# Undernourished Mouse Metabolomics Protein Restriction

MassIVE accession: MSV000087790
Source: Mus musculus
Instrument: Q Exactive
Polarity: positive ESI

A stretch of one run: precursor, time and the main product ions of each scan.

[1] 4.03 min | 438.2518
++++ [> 70 %]: 147.0482 | +++ [30–70 %]: 204.1077	438.2506 | ++ [10–30 %]: 72.0828	119.0525	292.2099 | + [≤ 10 %]: 55.0559	70.0672	84.0832	91.0571	101.0743	112.1151	122.9025	129.1419	155.1232	182.0620	193.0478	203.1235	211.8130	218.1224	221.1343	239.1240	274.1973	275.1827	421.2245

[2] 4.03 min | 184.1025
++++ [> 70 %]: 124.0793 | +++ [30–70 %]: 184.1019 | ++ [10–30 %]: 96.0835	110.0631	138.0952	166.0908 | + [≤ 10 %]: 69.0719	72.0259	79.0564	81.0593	81.0723	82.0670	93.0726	95.0882	96.0469	96.0892	97.0551	106.0680	110.0996	113.9669	116.9753	117.9829	122.1000	123.0834

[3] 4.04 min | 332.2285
++++ [> 70 %]: 86.0988	173.1333 | +++ [30–70 %]: 201.1289 | ++ [10–30 %]: 60.0463	128.1107 | + [≤ 10 %]: 69.0719	70.0307	72.0828	81.0720	87.0576	93.0723	105.0687	121.1043	132.1055	139.1155	203.1338	245.1935	259.1974

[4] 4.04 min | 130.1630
++++ [> 70 %]: 130.1628 | +++ [30–70 %]: 88.1146 | ++ [10–30 %]: 74.0258	74.0986	87.0065 | + [≤ 10 %]: 57.0716	59.0459	71.9314	72.9392	78.0010	84.0467	84.0832	85.0674	86.0984	88.0781	89.9424	97.8841	107.9533	113.9668	125.9645

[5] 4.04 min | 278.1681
++++ [> 70 %]: 97.0675	115.0787 | ++ [10–30 %]: 55.0560	57.0353	69.0719	123.0840	125.0631	143.0731 | + [≤ 10 %]: 58.0669	59.0508	79.0565	85.0306	86.0984	101.0625	109.0678	165.0959	169.0901

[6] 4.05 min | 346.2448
++++ [> 70 %]: 187.1494 | +++ [30–70 %]: 74.0620	86.0987	215.1450 | ++ [10–30 %]: 101.0736 | + [≤ 10 %]: 56.0512	58.0671	67.9936	69.0718	70.0670	75.1038	84.0466	124.1153	142.1266	146.1616

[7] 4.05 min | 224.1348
++++ [> 70 %]: 224.1343 | +++ [30–70 %]: 93.0725	165.0592 | ++ [10–30 %]: 58.0670	79.0564	91.0569	121.0683 | + [≤ 10 %]: 53.0404	60.0825	77.0406	95.0517	102.0850	103.0571	105.0478	113.9671	119.0527	141.9625	155.9786	159.9731	200.9790

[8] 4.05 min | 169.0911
++++ [> 70 %]: 109.0679 | +++ [30–70 %]: 81.0722	111.0472	123.0840	127.0789	169.0909 | ++ [10–30 %]: 69.0354	79.0565	85.0672	99.0831	151.0798 | + [≤ 10 %]: 59.0506	67.0561	95.0882	109.1048	141.1422	161.8116

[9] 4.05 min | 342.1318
++++ [> 70 %]: 225.1183	307.0927 | +++ [30–70 %]: 109.0314	209.1237 | ++ [10–30 %]: 67.0562	70.0672	86.0990	107.0519	111.0471	111.0837	116.0735	133.1042	161.1007	163.1168	171.0854	173.1006	181.1276	189.0962	191.1115	207.1073	227.1337	242.1441	289.0823	306.1084 | + [≤ 10 %]: 55.0195	91.0568	93.0726	95.0515	95.0883	97.0677	109.1041	117.0730	179.1122	229.1621	289.9665	293.7662

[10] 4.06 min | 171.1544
++++ [> 70 %]: 72.0464	89.0734	171.1539 | +++ [30–70 %]: 83.0878	148.9810 | ++ [10–30 %]: 55.0561	89.9425	107.9534	111.0836	130.9704 | + [≤ 10 %]: 56.9999	69.0720	71.9314	78.0350	79.0562	93.0725	95.0518	100.1153	107.0880	111.0474	113.0628	125.0996	125.9649	142.8646	153.0959

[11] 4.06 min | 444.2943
++++ [> 70 %]: 72.0828 | +++ [30–70 %]: 86.0988	89.0733	200.1085	214.1246 | ++ [10–30 %]: 70.0671	169.1014	183.0812	245.1931	313.1946 | + [≤ 10 %]: 55.0560	84.0467	121.0397	124.0793	127.0899	138.0582	166.0541	186.1297	197.0981	231.1770	239.8854	277.8845	444.2966

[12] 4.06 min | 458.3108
++++ [> 70 %]: 72.0828 | +++ [30–70 %]: 228.1406 | ++ [10–30 %]: 86.0989	117.1057 | + [≤ 10 %]: 55.0559	70.0672	84.0469	101.0742	101.1066	132.1057	138.0951	149.9659	152.0747	182.1337	183.1179	194.0852	200.1454	211.1132	231.1761	310.0159	327.2110	352.9373	393.7197

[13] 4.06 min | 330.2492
++++ [> 70 %]: 72.0828 | ++ [10–30 %]: 171.1536	199.1495 | + [≤ 10 %]: 55.0560	80.9509	120.8521	132.1054	182.0780	231.1764

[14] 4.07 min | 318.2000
++++ [> 70 %]: 86.0988 | +++ [30–70 %]: 188.0755	205.1027 | ++ [10–30 %]: 69.0719	146.0643 | + [≤ 10 %]: 74.9988	90.0802	119.8753	119.9698	159.0961	165.1646	283.8968

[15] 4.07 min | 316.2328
++++ [> 70 %]: 86.0988 | +++ [30–70 %]: 157.1380 | ++ [10–30 %]: 185.1337 | + [≤ 10 %]: 54.9711	69.0719	104.9609	132.1055	139.1164

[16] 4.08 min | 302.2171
++++ [> 70 %]: 86.0988 | +++ [30–70 %]: 143.1220 | ++ [10–30 %]: 75.0574	132.1057	171.1179 | + [≤ 10 %]: 69.0719	72.0208	82.9278	104.9745	112.0351	125.1071	189.1291	256.1247

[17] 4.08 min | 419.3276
++++ [> 70 %]: 71.0875	149.0274 | +++ [30–70 %]: 57.0717	85.1036 | ++ [10–30 %]: 86.0987 | + [≤ 10 %]: 51.9273	52.0320	63.9887	72.0828	84.0382	84.0829	127.1518	167.0380	173.0673	270.0601	280.9193	300.8035	314.0497	339.2351	366.8640

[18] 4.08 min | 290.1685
++++ [> 70 %]: 169.0906 | +++ [30–70 %]: 101.0626	109.0679	111.0473	127.0790	227.1340 | ++ [10–30 %]: 81.0722	121.1048	123.0840	139.1158	167.1109	185.1216	273.1404	290.1679 | + [≤ 10 %]: 52.0229	72.1061	95.0882	97.0673	113.0618	123.1202	141.0948	149.1007	181.1273	191.1117	237.1193	255.1297

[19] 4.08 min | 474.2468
++++ [> 70 %]: 474.2458 | +++ [30–70 %]: 81.0719	99.0468	123.1200	216.1287	260.1195 | ++ [10–30 %]: 84.0830	86.0988	101.0262	102.0942	115.0421	159.0697	203.0600 | + [≤ 10 %]: 64.0138	201.8111	286.1367	361.8513	428.0307

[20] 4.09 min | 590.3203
++++ [> 70 %]: 86.0988 | +++ [30–70 %]: 60.0463	84.0467	102.0578	173.1339 | ++ [10–30 %]: 167.0864	195.0814	201.1288	223.0777	231.1043	241.0882	310.1116	328.1220	346.1337	413.2139	441.2108 | + [≤ 10 %]: 70.0672	129.0694	155.1222	395.2033	423.1978	507.8491

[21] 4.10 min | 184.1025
++++ [> 70 %]: 124.0792 | +++ [30–70 %]: 184.1019 | ++ [10–30 %]: 96.0834	110.0632	138.0952	166.0912 | + [≤ 10 %]: 55.0558	79.0563	81.0592	81.0723	93.0725	95.0880	96.0469	97.0548	106.0680	110.0995	113.9673	115.9666	116.9747	117.9831	120.0843	121.0680	122.0999	125.0874	149.0641

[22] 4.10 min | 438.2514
++++ [> 70 %]: 147.0481 | +++ [30–70 %]: 204.1075	292.2098	438.2506 | ++ [10–30 %]: 72.0827	119.0524 | + [≤ 10 %]: 70.0670	84.0830	86.0985	91.0568	112.1148	203.1238	221.1346	274.1982	275.1831	319.8899

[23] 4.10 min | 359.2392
++++ [> 70 %]: 86.0988	200.1449 | ++ [10–30 %]: 141.1059	155.1219	183.1176	228.1405 | + [≤ 10 %]: 69.0716	70.0307	70.0673	72.0829	84.0832	87.0576	96.0834	98.0263	110.0273	113.1111	132.1055	138.0955	155.1116	166.0901	244.1135

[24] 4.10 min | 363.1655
++++ [> 70 %]: 152.0748	194.0865 | +++ [30–70 %]: 166.0912 | ++ [10–30 %]: 60.0462	70.0671	122.0999	124.0791	275.1465	345.1541	363.1646 | + [≤ 10 %]: 72.0825	86.0988	96.0832	97.0675	120.0841	134.0639	136.0791	148.0795	158.1421	168.0703	182.8136	200.1147	212.9131	327.2063

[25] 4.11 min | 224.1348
++++ [> 70 %]: 224.1343 | +++ [30–70 %]: 93.0725	165.0593 | ++ [10–30 %]: 58.0669	79.0564	91.0568	121.0682 | + [≤ 10 %]: 53.0405	60.0826	77.0406	95.0519	103.0574	105.0473	113.9668	119.0524	155.9786	159.9742	168.1995	177.9601	200.9775

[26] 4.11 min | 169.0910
++++ [> 70 %]: 109.0679 | +++ [30–70 %]: 81.0721	111.0472	123.0839 | ++ [10–30 %]: 69.0356	79.0564	127.0792	169.0907 | + [≤ 10 %]: 52.9198	67.0024	85.0671	95.0883	99.0831	105.0729	141.1422	151.0795

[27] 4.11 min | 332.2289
++++ [> 70 %]: 86.0988	173.1333 | +++ [30–70 %]: 201.1289 | ++ [10–30 %]: 60.0463	69.0719	87.0577	128.1108	259.1983 | + [≤ 10 %]: 72.8943	81.0723	93.0723	95.0880	97.0673	97.1038	116.1110	121.1050	132.1057	139.1157	149.1002	153.0591	169.0905	203.1331	219.1397

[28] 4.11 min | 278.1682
++++ [> 70 %]: 97.0675	115.0786 | ++ [10–30 %]: 57.0353	69.0717	101.0625	120.0842	125.0634 | + [≤ 10 %]: 55.0561	59.0509	68.0053	73.0669	79.0564	81.0722	86.0990	95.0880	109.0679	111.0471	121.0324	121.0704	123.0838	123.1200	143.0742	165.0956	169.0904	243.1292

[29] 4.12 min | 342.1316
++++ [> 70 %]: 70.0671 | +++ [30–70 %]: 225.1183	229.1613	307.0932 | ++ [10–30 %]: 86.0989	109.0317	207.1065	209.1219 | + [≤ 10 %]: 60.9224	105.0733	107.0519	124.0650	133.1046	161.1003	183.0069	183.1546	189.0967	191.1128	204.9452	211.1497	225.8853

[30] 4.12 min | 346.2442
++++ [> 70 %]: 86.0988	187.1493 | +++ [30–70 %]: 74.0621	215.1449 | ++ [10–30 %]: 101.0738	142.1270	233.1555 | + [≤ 10 %]: 54.0336	56.0512	58.0670	61.9470	66.0498	69.0719	84.0467	86.0622	107.9123	132.1054	143.1222	152.1104
